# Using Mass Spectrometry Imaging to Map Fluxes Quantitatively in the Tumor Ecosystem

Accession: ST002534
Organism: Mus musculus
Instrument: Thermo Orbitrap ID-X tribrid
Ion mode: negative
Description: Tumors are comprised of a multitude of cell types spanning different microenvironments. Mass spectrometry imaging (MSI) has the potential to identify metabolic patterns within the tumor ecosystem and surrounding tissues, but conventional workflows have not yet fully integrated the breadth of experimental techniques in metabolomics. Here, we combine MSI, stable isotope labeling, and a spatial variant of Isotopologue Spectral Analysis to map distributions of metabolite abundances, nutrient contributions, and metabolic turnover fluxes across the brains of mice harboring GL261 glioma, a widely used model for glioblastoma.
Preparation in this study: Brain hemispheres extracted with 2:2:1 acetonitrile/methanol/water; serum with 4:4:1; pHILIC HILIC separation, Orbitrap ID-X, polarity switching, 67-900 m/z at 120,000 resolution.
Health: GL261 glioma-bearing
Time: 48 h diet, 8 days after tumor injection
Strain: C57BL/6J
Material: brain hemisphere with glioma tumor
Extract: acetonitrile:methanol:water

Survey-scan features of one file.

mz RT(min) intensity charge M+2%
832.611 1.33 2.5e3 - -
115.003 1.36 3.9e4 - -
790.542 1.36 1.2e4 1 -
766.542 1.36 8.2e3 - -
750.545 1.36 5.2e3 1 27
845.568 1.36 2.6e3 - -
871.583 1.36 2.3e3 - -
723.518 1.36 1.8e3 1 -
108.996 1.39 3.1e4 - -
178.051 1.39 3.5e3 - -
99.020 1.39 3.3e3 - -
195.906 1.39 3.0e3 - -
272.883 1.39 2.2e3 - -
129.019 1.42 2.4e4 - -
774.547 1.42 7.6e3 1 22
79.030 1.42 4.9e3 - -
747.517 1.42 4.5e3 - -
762.510 1.42 4.4e3 - -
134.894 1.42 3.0e3 - -
849.597 1.42 2.3e3 - -
768.546 1.42 2.1e3 - -
121.039 1.45 4.9e3 - -
108.995 1.45 4.6e3 - -
833.617 1.45 2.2e3 - -
834.621 1.45 2.0e3 - -
71.014 1.52 5.0e3 - -
747.520 1.52 3.5e3 - -
93.001 1.55 2.1e4 - -
75.962 1.55 1.2e4 - -
94.039 1.55 7.5e3 - -
117.929 1.55 7.4e3 - -
834.520 1.55 7.3e3 - -
77.970 1.55 6.6e3 - -
101.061 1.55 5.9e3 - -
130.944 1.55 5.0e3 - -
74.991 1.55 2.8e3 - -
820.576 1.58 1.7e4 - -
112.984 1.58 3.9e3 - -
842.546 1.58 2.2e3 - -
100.934 1.61 8.9e3 - -
92.022 1.61 5.7e3 - -
114.934 1.61 4.9e3 - -
792.599 1.61 3.4e3 - -
118.927 1.61 3.4e3 - -
722.517 1.61 2.4e3 - -
835.523 1.64 4.9e3 1 -
96.985 1.64 2.9e3 - -
796.567 1.64 2.1e3 - -
80.965 1.64 2.0e3 - -
248.080 1.64 1.8e3 - -
763.516 1.64 1.8e3 - -
846.575 1.64 1.7e3 - -
789.581 1.64 1.7e3 - -
117.928 1.68 2.0e4 - -
87.009 1.68 9.2e3 - -
790.531 1.68 6.1e3 - -
584.353 1.68 3.7e3 - -
791.584 1.68 3.3e3 - -
93.009 1.68 2.3e3 - -
162.982 1.68 2.2e3 - -
141.007 1.68 2.1e3 - -
559.334 1.68 2.0e3 - -
339.200 1.68 1.9e3 - -
726.537 1.68 1.8e3 - -
112.051 1.71 2.4e4 - -
746.506 1.71 5.3e3 - -
99.925 1.71 4.3e3 - -
92.022 1.71 4.0e3 - -
464.314 1.71 2.1e3 - -
85.004 1.71 1.8e3 - -
602.330 1.71 1.8e3 - -
556.324 1.74 1.7e4 - -
151.040 1.74 1.5e4 1 -
835.536 1.74 7.6e3 - -
766.532 1.74 7.4e3 1 -
524.276 1.74 6.7e3 1 -
791.595 1.74 6.7e3 - -
584.359 1.74 6.3e3 - -
198.954 1.74 5.9e3 - -
791.547 1.74 5.4e3 - -
172.958 1.74 4.6e3 - -
823.573 1.74 4.5e3 1 -
311.169 1.74 4.4e3 - -
210.008 1.74 4.2e3 - -
663.571 1.74 4.1e3 - -
750.548 1.74 4.1e3 - -
478.292 1.74 4.1e3 - -
325.184 1.74 3.6e3 - -
462.300 1.74 3.3e3 - -
100.926 1.74 3.3e3 - -
527.290 1.74 2.8e3 - -
276.932 1.74 2.7e3 - -
464.316 1.74 2.6e3 - -
125.900 1.74 2.3e3 - -
214.145 1.74 1.9e3 - -
97.931 1.74 1.8e3 - -
90.010 1.74 1.8e3 - -
197.958 1.74 1.8e3 - -
599.316 1.74 1.8e3 - -
483.320 1.74 1.7e3 - -
